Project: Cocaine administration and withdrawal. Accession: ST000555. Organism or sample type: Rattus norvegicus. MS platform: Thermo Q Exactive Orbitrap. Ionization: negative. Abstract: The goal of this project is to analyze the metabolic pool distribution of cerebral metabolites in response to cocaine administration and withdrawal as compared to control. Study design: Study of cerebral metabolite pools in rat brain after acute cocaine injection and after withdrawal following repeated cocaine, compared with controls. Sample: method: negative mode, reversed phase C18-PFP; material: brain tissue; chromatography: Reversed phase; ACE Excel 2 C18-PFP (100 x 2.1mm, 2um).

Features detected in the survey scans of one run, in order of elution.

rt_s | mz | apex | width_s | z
295 | 188.4 | 1.7e5 | 2 | -
296 | 241.2 | 3.8e5 | 3 | -
297 | 422.3 | 1.3e5 | 2 | 1
299 | 514.3 | 2.0e5 | 2 | 1
300 | 243.2 | 2.5e5 | 2 | -
301 | 241.2 | 2.6e5 | 2 | 1
301 | 407.3 | 5.9e5 | 2 | 1
301 | 491.1 | 8.9e4 | 2 | 1
301 | 837.6 | 5.9e4 | 3 | -
302 | 279.2 | 6.6e4 | 2 | 1
302 | 223.2 | 8.7e4 | 2 | 1
303 | 243.2 | 8.3e5 | 2 | 1
304 | 221.2 | 2.1e6 | 2 | 1
304 | 269.2 | 3.0e5 | 5 | 1
305 | 277.1 | 5.2e5 | 2 | 1
305 | 197.2 | 1.6e5 | 2 | 1
305 | 255.2 | 1.5e5 | 2 | 1
305 | 327.2 | 8.3e4 | 2 | 1
306 | 249.2 | 2.4e5 | 2 | 1
308 | 659.3 | 2.1e5 | 2 | 1
308 | 241.2 | 1.4e5 | 2 | 1
308 | 681.3 | 6.1e4 | 2 | 1
308 | 317.2 | 3.1e5 | 2 | 1
308 | 635.3 | 1.0e6 | 2 | 1
308 | 271.2 | 6.2e5 | 2 | 1
308 | 295.2 | 2.8e5 | 3 | 1
308 | 657.3 | 2.4e5 | 2 | 1
309 | 267.2 | 7.7e4 | 2 | -
310 | 223.2 | 3.1e6 | 2 | 1
310 | 391.4 | 1.0e5 | 3 | 1
310 | 247.2 | 1.6e7 | 1 | 1
310 | 494.8 | 4.9e5 | 2 | 1
310 | 211.2 | 3.2e5 | 2 | 1
310 | 199.2 | 2.0e6 | 2 | 1
310 | 661.2 | 1.1e6 | 2 | 1
310 | 683.3 | 2.7e5 | 2 | 1
310 | 292.8 | 2.3e5 | 2 | -
310 | 330.3 | 1.2e5 | 2 | -
312 | 445.2 | 8.6e4 | 2 | 1
312 | 397.2 | 6.8e4 | 3 | -
313 | 261.2 | 1.6e5 | 1 | 1
313 | 265.1 | 1.2e5 | 1 | 1
313 | 225.2 | 1.5e7 | 2 | 1
313 | 451.0 | 2.2e5 | 2 | 1
313 | 270.9 | 1.5e5 | 3 | -
313 | 663.3 | 1.4e5 | 2 | 1
314 | 297.3 | 1.3e6 | 2 | 1
314 | 475.9 | 2.2e5 | 2 | -
314 | 286.3 | 1.0e5 | 3 | 1
314 | 547.1 | 1.0e5 | 3 | 1
314 | 249.2 | 2.7e7 | 2 | 1
314 | 498.9 | 1.5e6 | 1 | 1
314 | 462.8 | 8.1e5 | 1 | 1
314 | 498.2 | 4.4e5 | 3 | -
314 | 439.3 | 2.7e5 | 3 | 1
314 | 273.1 | 1.8e5 | 2 | 1
314 | 581.0 | 6.6e4 | 2 | -
314 | 294.3 | 6.5e4 | 4 | -
315 | 213.2 | 3.9e7 | 2 | 1
315 | 299.3 | 2.6e6 | 2 | 1
315 | 426.9 | 1.3e6 | 2 | 1
315 | 426.1 | 3.5e5 | 3 | -
315 | 258.9 | 2.8e5 | 2 | -
315 | 591.4 | 2.0e5 | 2 | 1
315 | 237.2 | 1.5e5 | 3 | -
315 | 317.3 | 7.0e4 | 2 | -
315 | 385.1 | 6.7e4 | 2 | -
315 | 399.1 | 1.9e5 | 3 | -
315 | 293.2 | 9.6e4 | 2 | -
315 | 716.5 | 9.3e4 | 5 | -
315 | 567.3 | 6.2e4 | 2 | 1
316 | 275.2 | 1.6e7 | 1 | 1
316 | 233.2 | 1.8e5 | 2 | 1
316 | 400.1 | 8.4e4 | 1 | -
316 | 269.3 | 7.2e4 | 3 | -
316 | 311.2 | 6.8e5 | 2 | 1
316 | 331.3 | 4.8e5 | 7 | 1
316 | 536.5 | 1.1e5 | 7 | -
316 | 501.7 | 5.9e4 | 3 | -
317 | 617.3 | 2.2e6 | 2 | 1
317 | 518.3 | 2.8e5 | 1 | 1
317 | 263.3 | 2.8e5 | 2 | 1
317 | 287.3 | 1.9e5 | 1 | 1
317 | 542.3 | 1.8e5 | 2 | -
317 | 928.7 | 1.4e5 | 1 | -
317 | 606.9 | 1.0e5 | 3 | 1
317 | 292.2 | 9.6e4 | 2 | -
317 | 904.6 | 9.5e4 | 1 | -
317 | 257.4 | 6.3e4 | 2 | -
317 | 251.2 | 2.1e7 | 2 | 1
317 | 239.2 | 5.2e6 | 1 | 1
317 | 281.3 | 6.1e5 | 3 | 1
317 | 502.9 | 4.4e5 | 2 | -
317 | 502.4 | 3.2e5 | 2 | -
317 | 291.2 | 2.4e5 | 2 | -
317 | 345.3 | 1.2e5 | 4 | -
317 | 254.4 | 9.4e6 | 1 | 1
317 | 593.3 | 2.7e6 | 2 | 1
317 | 482.2 | 5.7e5 | 1 | 1
318 | 227.2 | 3.2e7 | 1 | 1
